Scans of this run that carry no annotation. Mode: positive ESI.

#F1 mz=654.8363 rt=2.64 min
**big peaks (>33%)** 581.245	637.307
**mid-size peaks (8-33%)** 525.182	638.310
**small peaks (<8%)** 337.025	393.088	469.122	526.185	582.247	635.295

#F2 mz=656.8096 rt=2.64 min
**big peaks (>33%)** 637.306	639.314
**mid-size peaks (8-33%)** 525.181	527.191	581.244	582.248	583.250	656.810
**small peaks (<8%)** 337.022	338.029	393.087	394.107	469.118	471.127	523.544	526.181	638.298	654.331

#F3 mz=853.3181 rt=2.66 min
**big peaks (>33%)** 659.287	853.317
**mid-size peaks (8-33%)** 217.019
**small peaks (<8%)** 657.201	659.816	793.226

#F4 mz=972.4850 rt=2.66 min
**big peaks (>33%)** 637.307
**mid-size peaks (8-33%)** 581.243	654.333	972.484
**small peaks (<8%)** 525.180

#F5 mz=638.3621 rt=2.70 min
**big peaks (>33%)** 582.247
**mid-size peaks (8-33%)** 337.024	525.181	526.184	581.243
**small peaks (<8%)** 239.047	338.027	393.086	394.090	469.118	470.122	580.404	636.289

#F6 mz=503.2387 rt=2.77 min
**big peaks (>33%)** 116.968	195.035	232.980	503.234
**mid-size peaks (8-33%)** 59.062	253.083	309.143	377.103	442.987	445.005
**small peaks (<8%)** 146.875	148.891	217.012	271.206	309.037

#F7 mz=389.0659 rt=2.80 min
**big peaks (>33%)** 195.036
**mid-size peaks (8-33%)** 116.969	371.056
**small peaks (<8%)** 134.979	152.990	192.887	329.007	369.897	389.065

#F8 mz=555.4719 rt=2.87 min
**big peaks (>33%)** 59.064	555.477
**mid-size peaks (8-33%)** 195.033	281.055	355.079	356.071	371.096	372.114	391.012	451.207	493.207	495.238	495.330	537.397
**small peaks (<8%)** 266.993	356.079	372.106

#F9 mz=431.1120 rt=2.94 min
**big peaks (>33%)** 195.036	237.083
**mid-size peaks (8-33%)** 116.968
**small peaks (<8%)** 134.977

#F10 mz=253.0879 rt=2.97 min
**big peaks (>33%)** 59.063	116.968	195.036
**mid-size peaks (8-33%)** 253.089
**small peaks (<8%)** 88.941	92.935	114.956	134.978	152.991

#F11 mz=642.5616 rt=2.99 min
**big peaks (>33%)** 317.270	606.234	642.570
**mid-size peaks (8-33%)** 281.241	361.232	584.263

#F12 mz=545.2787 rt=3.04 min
**big peaks (>33%)** 229.002	435.170	545.281
**mid-size peaks (8-33%)** 183.041	379.108	435.199
**small peaks (<8%)** 144.951	165.032	165.042	184.071	195.035	361.114	433.819

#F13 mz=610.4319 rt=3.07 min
**big peaks (>33%)** 151.074	355.068	417.374	610.433
**mid-size peaks (8-33%)** 416.212	434.362	482.376	557.368
**small peaks (<8%)** 141.017	217.021	281.049	557.399

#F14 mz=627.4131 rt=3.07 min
**big peaks (>33%)** 219.174	627.407
**mid-size peaks (8-33%)** 609.050
**small peaks (<8%)** 161.127	195.034	195.046	201.131	261.222	329.249	421.248	434.382

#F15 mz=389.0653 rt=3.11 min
**big peaks (>33%)** 116.968	195.036
**mid-size peaks (8-33%)** 371.054
**small peaks (<8%)** 134.978	152.989	329.006	389.065

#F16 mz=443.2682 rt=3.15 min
**big peaks (>33%)** 309.209	443.267
**mid-size peaks (8-33%)** 323.222	327.221	383.245
**small peaks (<8%)** 365.231

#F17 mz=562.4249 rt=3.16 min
**big peaks (>33%)** 217.017	218.019	562.426
**mid-size peaks (8-33%)** 521.245
**small peaks (<8%)** 104.110	184.070	218.051	219.233	367.273	368.287	502.274	502.295	560.632

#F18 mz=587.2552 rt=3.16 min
**big peaks (>33%)** 393.035
**mid-size peaks (8-33%)** 195.036	217.020	459.170
**small peaks (<8%)** 262.962	309.212	551.231

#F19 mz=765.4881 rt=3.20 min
**big peaks (>33%)** 309.211	653.501	705.466	727.535
**mid-size peaks (8-33%)** 383.246	401.255	421.223	635.492	637.490	655.503	691.447	729.543
**small peaks (<8%)** 310.216	475.293	579.468	580.542	655.525	705.389

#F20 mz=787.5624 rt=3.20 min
**big peaks (>33%)** 443.268	727.539	787.560
**mid-size peaks (8-33%)** 309.210	383.248	635.488	653.501
**small peaks (<8%)** 327.222	401.258	461.277	475.296

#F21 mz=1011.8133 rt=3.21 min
**big peaks (>33%)** 667.518	1011.811
**mid-size peaks (8-33%)** 727.539
**small peaks (<8%)** 309.210	383.248	401.256	635.492	653.504

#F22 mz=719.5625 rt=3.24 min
**big peaks (>33%)** 719.559
**mid-size peaks (8-33%)** 184.073

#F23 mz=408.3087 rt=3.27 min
**big peaks (>33%)** 178.138	221.173	250.177	307.246	362.299	408.306
**mid-size peaks (8-33%)** 81.019	195.039	214.159	220.170	222.188	248.158	266.170	307.262

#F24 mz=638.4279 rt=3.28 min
**big peaks (>33%)** 59.065	638.428
**mid-size peaks (8-33%)** 517.271	518.251	518.276	526.197	578.275	582.246	582.272
**small peaks (<8%)** 232.988	297.129	578.244	581.248	597.468

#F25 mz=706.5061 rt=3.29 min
**big peaks (>33%)** 706.498
**mid-size peaks (8-33%)** 184.073
**small peaks (<8%)** 185.073	186.077	646.381	648.333	704.255

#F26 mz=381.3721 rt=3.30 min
**big peaks (>33%)** 195.036
**mid-size peaks (8-33%)** 116.968	303.976	323.242	339.230
**small peaks (<8%)** 121.100	323.232

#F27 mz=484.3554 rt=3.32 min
**big peaks (>33%)** 230.095	286.154	428.291	484.363
**mid-size peaks (8-33%)** 174.031	323.222

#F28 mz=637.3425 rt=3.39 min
**big peaks (>33%)** 637.340
**mid-size peaks (8-33%)** 353.185	581.277
**small peaks (<8%)** 128.061	143.085	165.030	229.098	241.060	297.123	393.088	469.153	525.162	525.218

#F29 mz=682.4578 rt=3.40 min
**big peaks (>33%)** 637.339
**mid-size peaks (8-33%)** 59.062	581.286	608.258
**small peaks (<8%)** 165.035	184.077	353.199	581.271

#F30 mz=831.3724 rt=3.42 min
**big peaks (>33%)** 831.366
**mid-size peaks (8-33%)** 195.035	637.338	813.030
**small peaks (<8%)** 116.971	442.987	618.023	618.986	619.013	619.035	813.048

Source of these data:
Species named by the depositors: Homo sapiens/Rattus norvegicus
Method: QTOF positive mode
Project: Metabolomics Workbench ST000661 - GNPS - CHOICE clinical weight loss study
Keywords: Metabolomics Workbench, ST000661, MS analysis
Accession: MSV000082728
